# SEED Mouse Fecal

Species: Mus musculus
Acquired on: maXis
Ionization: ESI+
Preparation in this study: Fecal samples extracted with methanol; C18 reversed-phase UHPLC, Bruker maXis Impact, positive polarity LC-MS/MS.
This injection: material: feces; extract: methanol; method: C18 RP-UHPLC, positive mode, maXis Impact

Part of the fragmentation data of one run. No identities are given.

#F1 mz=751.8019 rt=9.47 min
above 60% of base peak: [751.799]
5-25%: [117.087]
below 5%: [87.041; 89.056; 99.078; 115.071; 123.037; 133.080; 157.115; 175.126; 177.106; 197.071; 233.165; 361.188; 389.236; 419.230; 447.276; 477.266; 505.315; 535.309; 563.354; 564.328; 621.389; 622.368; 651.384; 679.435; 699.384; 737.468]

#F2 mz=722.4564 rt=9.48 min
above 60% of base peak: [722.452]
5-25%: [117.088]
below 5%: [87.042; 89.057; 99.077; 108.082; 115.071; 123.038; 133.082; 137.053; 157.117; 175.127; 177.107; 193.078; 197.073; 233.168; 393.196; 417.245; 433.262; 439.265; 447.273; 505.313; 563.359; 607.383; 719.437; 719.686; 719.936; 720.189]

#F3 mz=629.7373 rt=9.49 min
above 60% of base peak: [629.731]
5-25%: [117.088; 627.882; 628.134]
below 5%: [81.028; 99.078; 115.072; 123.038; 123.076; 133.080; 137.054; 175.126; 181.079; 193.076; 197.071; 233.168; 255.111; 329.146; 331.197; 381.226; 389.240; 439.258; 447.281; 468.283; 505.314; 563.359; 621.395; 627.474]

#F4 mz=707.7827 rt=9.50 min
above 60% of base peak: [707.777]
5-25%: [117.088]
below 5%: [87.042; 89.058; 99.078; 115.072; 123.038; 133.082; 144.072; 157.117; 175.126; 177.106; 181.078; 195.094; 197.071; 233.167; 255.111; 377.202; 391.222; 432.254; 446.269; 447.276; 454.269; 461.274; 493.282; 505.307; 579.355; 705.425]

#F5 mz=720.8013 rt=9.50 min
above 60% of base peak: [717.107; 717.444; 717.778]
25-60%: [117.087; 133.082; 175.127; 718.113]
5-25%: [87.042; 89.058; 99.078; 115.072; 123.039; 137.054; 157.117; 177.106; 197.074; 233.166; 255.112; 329.144; 389.237; 447.274; 505.314; 549.320; 563.350; 621.395; 665.414; 679.435; 718.444]

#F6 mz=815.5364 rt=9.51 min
above 60% of base peak: [815.536]
below 5%: [87.042; 99.078; 115.073; 117.089; 133.083; 157.100; 157.118; 175.129; 177.111; 186.120; 215.140; 233.170; 389.241; 447.283; 448.284; 505.323; 506.326; 563.361; 564.365; 621.402; 622.410; 679.444; 680.444; 737.485; 738.487; 795.522; 796.527]

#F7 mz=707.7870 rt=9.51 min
above 60% of base peak: [707.784]
5-25%: [117.089]
below 5%: [89.058; 99.079; 115.073; 123.039; 133.083; 157.117; 175.129; 177.108; 197.075; 233.168; 329.149; 389.236; 393.200; 417.250; 419.248; 437.225; 446.270; 447.279; 483.288; 505.316; 563.361; 579.355; 621.405; 653.400; 679.445; 681.421]

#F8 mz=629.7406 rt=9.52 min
above 60% of base peak: [629.738]
5-25%: [117.089; 389.242; 447.282; 627.886; 628.138]
below 5%: [87.043; 115.074; 123.039; 133.083; 137.054; 157.100; 175.130; 181.079; 195.095; 233.169; 237.105; 255.113; 323.139; 329.149; 371.232; 391.219; 409.255; 439.267; 505.322; 563.366; 621.402; 627.475]

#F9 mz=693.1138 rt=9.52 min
above 60% of base peak: [693.109]
5-25%: [117.089]
below 5%: [87.042; 89.058; 99.079; 108.083; 115.072; 123.038; 133.083; 157.119; 175.129; 177.108; 195.093; 197.073; 233.169; 329.147; 381.228; 419.255; 435.245; 447.282; 475.290; 477.294; 519.317; 565.341; 579.359; 621.400; 651.415; 681.418]

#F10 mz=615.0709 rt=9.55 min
above 60% of base peak: [615.068]
5-25%: [117.090; 389.246; 447.285]
below 5%: [87.044; 115.073; 123.041; 137.057; 157.120; 175.130; 181.081; 193.080; 195.095; 197.075; 253.100; 295.148; 311.139; 329.150; 359.216; 380.239; 405.240; 446.280; 448.288; 504.318; 505.325; 563.365; 612.880; 613.130]

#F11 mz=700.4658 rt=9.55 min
above 60% of base peak: [117.090; 447.285; 697.435]
25-60%: [87.042; 89.058; 99.079; 115.074; 123.040; 133.085; 157.119; 175.131; 197.075; 233.170; 389.244; 393.207; 411.239; 440.258; 498.301; 505.326; 527.320; 563.368; 621.412; 683.408; 697.685; 697.775; 697.937; 698.104; 698.440]

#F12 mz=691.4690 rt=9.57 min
above 60% of base peak: [117.090; 687.778; 688.111; 688.445]
25-60%: [115.075; 157.120; 175.132; 389.244; 447.286; 505.327; 563.365; 621.405; 688.702; 688.777; 688.955]
5-25%: [133.085; 177.111; 233.174; 329.152; 349.182; 393.208; 407.221; 433.274; 476.291; 567.329; 679.455; 689.200; 689.448]

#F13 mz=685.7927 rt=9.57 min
above 60% of base peak: [117.090; 175.131; 389.244]
25-60%: [87.044; 115.075; 123.041; 133.085; 137.057; 157.122; 233.173; 349.179; 447.286; 476.291; 505.324; 563.361; 621.411; 639.385; 679.449; 682.766]
5-25%: [197.076; 380.241; 407.221; 409.263; 418.249; 523.306; 534.330; 592.377; 683.101]

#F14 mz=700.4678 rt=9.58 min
above 60% of base peak: [117.090; 123.041; 175.132; 389.249; 447.289; 697.108; 697.442]
25-60%: [99.080; 115.075; 133.085; 157.121; 181.083; 233.172; 393.203; 440.263; 469.278; 498.303; 505.332; 527.320; 563.369; 621.409; 678.107; 678.442; 679.454; 696.769; 697.781; 698.107; 698.444]

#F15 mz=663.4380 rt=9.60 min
above 60% of base peak: [663.434]
5-25%: [117.090; 175.132]
below 5%: [81.031; 87.042; 89.060; 99.080; 108.084; 115.074; 123.040; 133.084; 137.055; 157.120; 177.110; 197.077; 233.173; 319.168; 329.155; 331.207; 377.209; 389.248; 421.239; 447.288; 475.298; 505.329; 551.336; 563.368; 621.407]

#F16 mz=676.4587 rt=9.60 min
above 60% of base peak: [673.099; 673.435]
25-60%: [117.090; 175.132; 389.247; 447.287; 505.324; 672.762; 673.767]
5-25%: [89.059; 99.080; 115.075; 123.040; 133.084; 157.121; 177.111; 197.076; 313.198; 363.193; 371.238; 396.237; 409.261; 425.258; 512.318; 563.370; 621.413; 653.401; 674.104]

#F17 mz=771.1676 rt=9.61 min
above 60% of base peak: [771.167]
below 5%: [89.059; 99.080; 115.075; 117.090; 123.041; 133.086; 137.057; 157.121; 166.090; 175.131; 177.110; 181.082; 209.076; 233.173; 389.249; 447.285; 469.284; 505.330; 535.337; 563.370; 621.408; 709.449; 717.128; 739.471; 767.500; 769.251; 769.498]

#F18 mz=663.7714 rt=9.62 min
above 60% of base peak: [663.767]
5-25%: [117.090]
below 5%: [87.044; 89.059; 99.080; 115.075; 123.041; 133.084; 157.122; 175.131; 177.110; 197.075; 233.172; 371.234; 377.210; 389.248; 403.244; 432.266; 433.272; 435.252; 447.287; 461.283; 490.308; 505.328; 551.330; 563.368; 621.411]

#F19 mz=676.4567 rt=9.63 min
above 60% of base peak: [673.099; 673.433]
25-60%: [672.763; 673.766]
5-25%: [99.081; 108.086; 115.075; 117.090; 133.086; 157.122; 175.131; 197.078; 233.172; 329.154; 367.213; 389.246; 396.236; 425.256; 447.289; 454.279; 505.330; 512.315; 537.318; 563.368; 595.359; 621.418; 653.401; 674.102]

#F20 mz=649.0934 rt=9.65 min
above 60% of base peak: [649.088]
5-25%: [117.090]
below 5%: [87.044; 99.079; 108.084; 115.075; 123.040; 133.084; 157.120; 175.130; 177.110; 181.080; 197.077; 233.170; 255.115; 313.192; 329.152; 389.245; 410.248; 438.280; 439.266; 447.285; 468.293; 493.289; 497.309; 505.325; 563.363; 621.408]

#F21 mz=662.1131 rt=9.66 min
above 60% of base peak: [658.754; 659.088]
25-60%: [117.089; 447.285; 505.326; 658.418; 659.423]
5-25%: [123.039; 133.086; 175.130; 181.081; 197.077; 223.091; 233.170; 255.117; 329.151; 331.202; 389.242; 403.241; 409.259; 432.260; 438.277; 461.283; 490.304; 563.369; 609.374; 621.405; 660.408]

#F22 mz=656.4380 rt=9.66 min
above 60% of base peak: [117.089; 389.245; 447.284; 653.408; 653.659; 653.909; 654.162]
25-60%: [99.079; 115.073; 123.039; 133.084; 175.130; 181.080; 209.075; 233.171; 313.192; 371.232; 377.207; 403.244; 432.261; 435.246; 438.279; 505.326; 519.320; 563.366; 621.408; 634.410; 654.413]

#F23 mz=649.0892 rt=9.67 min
above 60% of base peak: [649.084]
below 5%: [81.030; 87.043; 99.080; 115.073; 117.089; 123.039; 133.083; 175.129; 181.080; 195.094; 233.172; 313.191; 329.147; 331.200; 352.208; 371.235; 389.243; 391.221; 410.247; 439.271; 447.282; 449.260; 497.311; 505.324; 563.361; 621.405; 623.388]

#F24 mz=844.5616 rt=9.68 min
above 60% of base peak: [844.561]
below 5%: [99.079; 115.073; 117.089; 157.100; 157.119; 175.130; 186.120; 215.140; 233.169; 244.161; 313.192; 331.203; 389.243; 447.283; 448.288; 505.324; 506.330; 563.364; 564.367; 621.404; 622.407; 679.444; 680.450; 737.487; 738.491; 795.525; 796.533]

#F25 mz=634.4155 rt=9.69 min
above 60% of base peak: [634.410]
5-25%: [117.089; 631.396; 631.645; 631.895]
below 5%: [87.044; 108.084; 115.074; 123.040; 157.119; 175.130; 181.079; 233.169; 313.192; 329.150; 347.195; 389.244; 391.221; 417.256; 446.278; 447.283; 475.295; 504.315; 505.323; 563.366; 621.403; 632.146; 632.398]

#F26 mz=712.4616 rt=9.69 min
above 60% of base peak: [712.457]
below 5%: [87.043; 89.058; 99.078; 115.074; 117.089; 123.040; 133.083; 157.119; 175.129; 177.109; 233.171; 391.218; 417.253; 419.252; 439.269; 447.279; 449.262; 468.289; 475.295; 477.290; 505.316; 563.355; 579.353; 621.397; 637.398; 695.437; 709.451]

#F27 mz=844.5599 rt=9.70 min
above 60% of base peak: [844.560]
below 5%: [99.078; 115.073; 117.089; 157.100; 157.118; 175.130; 186.119; 215.139; 233.169; 313.191; 331.203; 389.243; 447.283; 505.323; 563.363; 564.365; 621.404; 622.408; 679.444; 680.447; 737.486; 738.486; 790.165; 790.502; 790.837; 795.524; 796.528]

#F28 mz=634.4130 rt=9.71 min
above 60% of base peak: [634.409]
5-25%: [631.392; 631.644; 631.896]
below 5%: [87.042; 99.079; 117.089; 123.040; 157.119; 175.128; 181.079; 197.073; 197.110; 209.072; 329.151; 331.201; 371.230; 388.233; 389.241; 405.237; 417.251; 447.283; 463.277; 505.320; 563.360; 621.406; 632.144; 632.397]

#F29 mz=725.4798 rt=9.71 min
above 60% of base peak: [721.786; 722.122; 722.456]
25-60%: [117.089; 175.130]
5-25%: [87.043; 99.078; 115.073; 123.039; 133.084; 157.118; 177.110; 233.169; 389.241; 411.235; 447.283; 469.277; 498.299; 505.320; 527.317; 563.360; 585.354; 621.402; 679.446; 683.401; 721.449; 722.791; 723.452]

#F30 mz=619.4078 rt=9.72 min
above 60% of base peak: [619.400]
25-60%: [539.993]
5-25%: [393.962; 413.971; 415.963; 455.977; 475.984; 477.978; 558.003]
below 5%: [108.084; 117.089; 123.039; 175.129; 269.931; 289.938; 331.945; 351.954; 353.948; 361.213; 373.954; 389.241; 395.242; 419.252; 447.284; 457.968; 505.323; 540.998; 563.369]

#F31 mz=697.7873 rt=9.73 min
above 60% of base peak: [697.782]
below 5%: [87.043; 89.058; 99.079; 115.073; 117.089; 123.039; 133.084; 137.055; 157.120; 175.130; 177.110; 233.171; 389.245; 419.255; 425.253; 439.266; 447.279; 449.260; 453.281; 477.292; 483.296; 505.324; 563.369; 621.407; 679.445; 681.425; 695.442]

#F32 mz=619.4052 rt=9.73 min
above 60% of base peak: [619.402]
25-60%: [539.995]
5-25%: [393.963; 413.968; 415.965; 455.978; 475.984; 477.979; 558.004]
below 5%: [115.073; 117.089; 123.039; 175.130; 289.940; 329.152; 331.947; 351.954; 389.243; 419.253; 447.285; 457.975; 477.295; 482.300; 505.326; 540.996; 563.367; 593.377; 616.632]

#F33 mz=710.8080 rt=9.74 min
above 60% of base peak: [707.113; 707.450; 707.784]
25-60%: [117.089; 175.130; 389.241; 447.277; 505.320]
5-25%: [87.043; 99.079; 108.084; 115.073; 123.039; 133.083; 157.120; 233.171; 313.194; 407.220; 409.257; 476.288; 534.328; 563.363; 621.403; 679.443; 697.422; 708.117; 708.187; 708.446]

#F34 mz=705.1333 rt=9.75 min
above 60% of base peak: [117.089; 175.129; 389.240; 447.279; 505.320; 563.356; 621.401]
25-60%: [89.060; 99.079; 115.073; 133.083; 157.119; 177.109; 233.170; 349.177; 418.246; 476.285; 534.330; 592.368; 639.379; 679.438; 697.419; 701.440; 701.684; 702.107; 702.446; 702.959; 703.455]

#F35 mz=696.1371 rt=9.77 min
above 60% of base peak: [692.444; 692.777; 693.112]
25-60%: [117.090; 175.131; 233.173; 389.246; 447.287; 483.296; 505.327; 512.314; 563.368; 679.447; 693.446]
5-25%: [99.080; 115.074; 123.040; 133.083; 157.121; 177.113; 363.194; 409.259; 421.235; 425.255; 454.279; 537.321; 621.407; 653.397]

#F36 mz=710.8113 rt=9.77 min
above 60% of base peak: [707.118; 707.452; 707.787]
25-60%: [117.090; 447.282; 505.322; 563.366]
5-25%: [115.074; 123.041; 133.084; 144.074; 175.131; 177.111; 233.172; 360.208; 389.244; 418.246; 438.281; 476.290; 534.328; 564.365; 581.340; 621.407; 639.382; 679.449; 697.422; 708.123; 708.450]

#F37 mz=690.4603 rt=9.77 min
above 60% of base peak: [117.089; 175.130; 447.285]
25-60%: [87.043; 99.079; 115.074; 123.040; 133.084; 157.120; 233.172; 313.193; 329.154; 363.194; 389.246; 396.236; 409.260; 425.257; 433.267; 454.276; 483.296; 505.323; 563.370; 621.405; 653.397; 679.449; 688.448; 688.700; 688.950]

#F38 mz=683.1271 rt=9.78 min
above 60% of base peak: [683.123]
below 5%: [87.045; 89.059; 99.081; 115.076; 117.092; 123.043; 133.087; 157.122; 175.133; 233.174; 313.198; 389.252; 403.247; 409.269; 432.270; 447.292; 461.291; 490.312; 505.334; 519.335; 548.357; 563.376; 621.416; 667.425; 679.450; 679.692; 679.943]

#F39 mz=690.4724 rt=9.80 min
above 60% of base peak: [117.091; 175.134; 389.252; 447.294; 505.336; 563.374]
25-60%: [87.045; 115.075; 133.086; 157.122; 177.114; 233.175; 305.158; 313.198; 329.161; 396.241; 409.265; 421.242; 425.262; 454.284; 479.283; 483.305; 512.325; 541.346; 621.419; 668.449; 679.467; 688.455]

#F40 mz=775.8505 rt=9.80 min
above 60% of base peak: [775.848]
below 5%: [87.044; 89.060; 99.081; 115.076; 117.091; 123.042; 133.086; 144.079; 157.123; 175.133; 177.114; 181.084; 197.078; 233.176; 418.251; 440.270; 447.285; 461.286; 475.303; 505.330; 563.370; 621.414; 737.505; 760.842; 772.509; 772.762; 773.020]

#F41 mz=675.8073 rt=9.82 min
above 60% of base peak: [117.093; 175.136; 389.258; 447.300; 505.342; 563.385]
25-60%: [99.083; 115.077; 123.044; 133.089; 157.124; 233.180; 313.201; 319.179; 331.214; 374.233; 377.219; 380.248; 403.256; 409.272; 432.277; 461.298; 467.319; 490.319; 519.338; 519.842; 609.392; 621.430]

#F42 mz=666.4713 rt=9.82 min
above 60% of base peak: [663.113; 663.449]
25-60%: [117.093; 175.136; 389.255; 447.299; 505.343; 563.386; 621.427; 663.782; 664.184; 664.439]
5-25%: [99.083; 115.077; 123.044; 133.088; 157.125; 233.179; 313.204; 371.244; 410.262; 438.295; 439.289; 468.307; 497.327; 526.346; 662.779; 663.935]

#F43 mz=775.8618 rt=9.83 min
above 60% of base peak: [775.859]
below 5%: [87.046; 99.083; 115.077; 117.094; 123.045; 133.088; 157.124; 166.093; 175.135; 233.179; 299.066; 355.075; 389.259; 433.275; 447.297; 484.300; 491.321; 505.340; 542.345; 563.383; 621.430; 679.469; 737.506; 771.485; 772.519; 772.780; 773.033]

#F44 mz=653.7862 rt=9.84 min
above 60% of base peak: [653.781]
below 5%: [87.046; 99.083; 108.088; 115.078; 117.093; 157.125; 175.136; 181.087; 197.119; 233.179; 371.245; 388.248; 389.258; 405.249; 417.270; 446.295; 447.298; 449.282; 463.295; 467.315; 475.312; 504.336; 505.342; 507.324; 563.382; 621.428; 637.422]

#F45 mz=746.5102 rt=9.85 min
above 60% of base peak: [746.507]
below 5%: [87.046; 89.061; 99.082; 115.078; 117.093; 123.044; 133.088; 157.125; 175.136; 177.116; 181.086; 197.082; 233.179; 389.249; 403.258; 417.268; 433.284; 435.261; 447.296; 453.296; 454.290; 468.301; 477.310; 505.333; 563.380; 621.426; 681.448]

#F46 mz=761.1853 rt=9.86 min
above 60% of base peak: [761.184]
below 5%: [87.046; 89.062; 99.082; 115.077; 117.094; 123.044; 133.089; 157.125; 175.136; 233.178; 375.227; 389.257; 433.274; 447.297; 462.285; 491.314; 505.342; 520.329; 549.350; 563.385; 578.372; 607.394; 621.429; 665.444; 679.470; 727.457; 737.514]

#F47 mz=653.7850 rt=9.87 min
above 60% of base peak: [653.782]
below 5%: [99.084; 115.078; 117.093; 123.044; 133.089; 157.125; 175.136; 197.083; 233.179; 331.215; 347.213; 389.258; 405.252; 409.274; 417.271; 446.291; 447.300; 463.298; 475.316; 475.814; 504.336; 505.341; 521.335; 563.383; 579.383; 621.430; 637.426]

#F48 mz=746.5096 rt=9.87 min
above 60% of base peak: [746.507]
below 5%: [87.047; 89.061; 99.082; 115.078; 117.093; 123.044; 133.089; 157.125; 175.136; 177.116; 233.179; 389.259; 393.216; 411.254; 440.272; 447.298; 469.291; 498.315; 505.340; 527.341; 556.359; 563.381; 585.379; 621.429; 679.466; 737.516; 741.472]

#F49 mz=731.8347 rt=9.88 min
above 60% of base peak: [731.832]
below 5%: [87.046; 99.083; 115.078; 117.093; 123.044; 133.088; 157.125; 175.136; 177.116; 197.083; 233.179; 389.255; 405.255; 419.268; 433.284; 447.292; 453.300; 461.297; 468.308; 505.336; 563.381; 607.412; 621.420; 651.433; 679.471; 681.452; 709.476]

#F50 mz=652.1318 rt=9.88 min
above 60% of base peak: [117.093; 175.135; 389.257; 446.294; 447.302; 505.343; 563.386; 621.429; 648.771]
25-60%: [115.077; 123.043; 133.089; 157.124; 233.177; 313.203; 351.234; 380.250; 405.254; 417.272; 417.771; 463.295; 475.310; 504.337; 521.333; 533.355; 579.377; 637.424; 649.444]

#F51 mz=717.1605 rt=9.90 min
above 60% of base peak: [717.157]
below 5%: [87.045; 99.082; 115.077; 117.093; 133.089; 157.126; 175.136; 177.117; 233.178; 329.163; 389.260; 405.254; 410.265; 439.284; 446.294; 447.299; 505.340; 563.381; 679.467; 681.453; 713.985; 714.239; 714.487; 714.744; 714.991; 715.474; 715.570]
